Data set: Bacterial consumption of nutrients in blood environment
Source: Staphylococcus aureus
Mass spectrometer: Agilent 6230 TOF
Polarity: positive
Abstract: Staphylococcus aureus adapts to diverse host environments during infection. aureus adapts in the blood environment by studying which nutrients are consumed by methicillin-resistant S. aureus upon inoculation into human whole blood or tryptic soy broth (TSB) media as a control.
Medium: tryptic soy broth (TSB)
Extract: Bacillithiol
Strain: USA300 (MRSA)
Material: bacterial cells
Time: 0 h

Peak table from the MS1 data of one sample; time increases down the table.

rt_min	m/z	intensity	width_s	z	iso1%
13.06	302.967	1.7e4	68	-	-
13.07	210.095	2.3e4	16	-	-
13.07	147.020	1.1e4	7	-	-
13.07	339.209	1.1e4	26	-	-
13.07	186.153	8.2e3	7	-	-
13.07	280.177	7.5e3	10	-	-
13.07	520.342	7.0e3	22	-	-
13.09	223.071	2.8e4	42	-	-
13.09	223.124	2.1e4	42	-	-
13.09	310.205	1.7e4	184	-	-
13.09	285.074	1.1e4	6	-	-
13.09	254.109	9.4e3	8	-	-
13.11	215.112	2.0e4	17	-	-
13.11	239.186	1.6e4	19	-	-
13.11	257.130	1.2e4	162	-	-
13.12	225.179	1.2e4	4	-	-
13.14	188.058	8.5e3	10	-	-
13.14	218.055	6.9e3	16	-	-
13.16	127.122	3.4e4	14	-	-
13.16	182.075	2.9e4	31	-	-
13.16	179.628	7.7e3	8	-	-
13.17	127.042	3.0e4	9	-	-
13.17	104.104	1.3e4	225	-	-
13.17	307.122	8.6e3	13	-	-
13.19	192.062	9.2e3	12	-	-
13.19	65.575	7.4e3	5	-	-
13.21	303.089	9.0e3	55	-	-
13.22	196.084	1.2e4	6	-	-
13.22	293.043	7.4e3	10	-	-
13.24	247.662	8.6e3	7	-	-
13.24	78.575	7.7e3	6	-	-
13.24	98.095	7.3e3	14	-	-
13.26	217.204	2.3e4	11	-	-
13.26	279.098	9.2e3	6	-	-
13.26	381.218	7.8e3	20	-	-
13.27	64.563	1.5e4	10	-	-
13.27	173.176	1.2e4	7	-	-
13.27	151.130	1.2e4	33	-	-
13.27	177.082	1.2e4	23	-	-
13.27	158.999	9.0e3	21	-	-
13.29	256.206	2.3e4	25	-	-
13.29	262.088	1.1e4	14	-	-
13.29	287.246	7.5e3	11	-	-
13.31	199.193	2.4e4	11	-	-
13.31	86.089	2.2e4	13	-	-
13.31	271.091	1.3e4	9	-	-
13.31	230.180	8.2e3	6	-	-
13.31	676.682	6.9e3	28	-	-
13.32	182.070	2.5e4	93	-	-
13.32	254.108	7.7e3	5	-	-
13.34	216.052	1.1e4	4	-	-
13.34	252.164	7.5e3	6	-	-
13.34	517.251	6.9e3	18	-	-
13.36	485.360	1.2e4	10	-	-
13.36	521.341	9.2e3	10	-	-
13.36	230.183	6.9e3	6	-	-
13.37	292.255	1.1e4	9	-	-
13.37	635.369	1.0e4	10	-	-
13.37	214.203	8.6e3	16	-	-
13.37	382.253	7.9e3	5	-	-
13.37	272.089	7.5e3	12	-	-
13.37	191.057	6.9e3	7	-	-
13.39	246.236	1.8e4	8	-	-
13.39	317.123	1.2e4	21	-	-
13.39	389.266	9.3e3	7	-	-
13.39	432.271	8.8e3	4	-	-
13.39	345.016	7.4e3	44	-	-
13.41	258.233	2.9e4	20	-	-
13.41	272.248	2.0e4	10	-	-
13.41	188.056	1.0e4	10	-	-
13.41	213.104	8.8e3	12	-	-
13.41	232.113	8.6e3	16	-	-
13.42	434.283	2.2e4	14	1	33
13.42	264.200	2.1e4	16	-	-
13.42	381.259	1.8e4	7	-	-
13.42	232.215	1.6e4	13	-	-
13.42	171.088	1.5e4	24	-	-
13.42	233.076	1.5e4	13	-	-
13.42	423.277	1.0e4	11	-	-
13.42	296.184	6.9e3	7	-	-
13.44	322.195	2.1e4	48	-	-
13.44	204.143	1.5e4	8	-	-
13.44	270.232	1.4e4	11	-	-
13.44	84.994	1.3e4	18	-	-
13.44	222.114	1.2e4	23	-	-
13.44	218.152	8.8e3	38	-	-
13.44	305.118	7.2e3	9	-	-
13.44	297.169	7.0e3	7	-	-
13.46	215.117	2.1e4	13	-	-
13.46	158.158	1.1e4	22	-	-
13.46	284.247	8.3e3	10	-	-
13.47	200.031	9.8e3	11	-	-
13.47	310.055	8.6e3	20	-	-
13.47	405.268	8.5e3	11	-	-
13.47	108.612	8.0e3	6	-	-
13.47	190.204	7.8e3	9	-	-
13.49	249.105	1.4e4	25	-	-
13.49	233.083	1.3e4	9	-	-
13.49	413.238	7.5e3	11	-	-
13.51	467.304	1.4e4	20	-	-
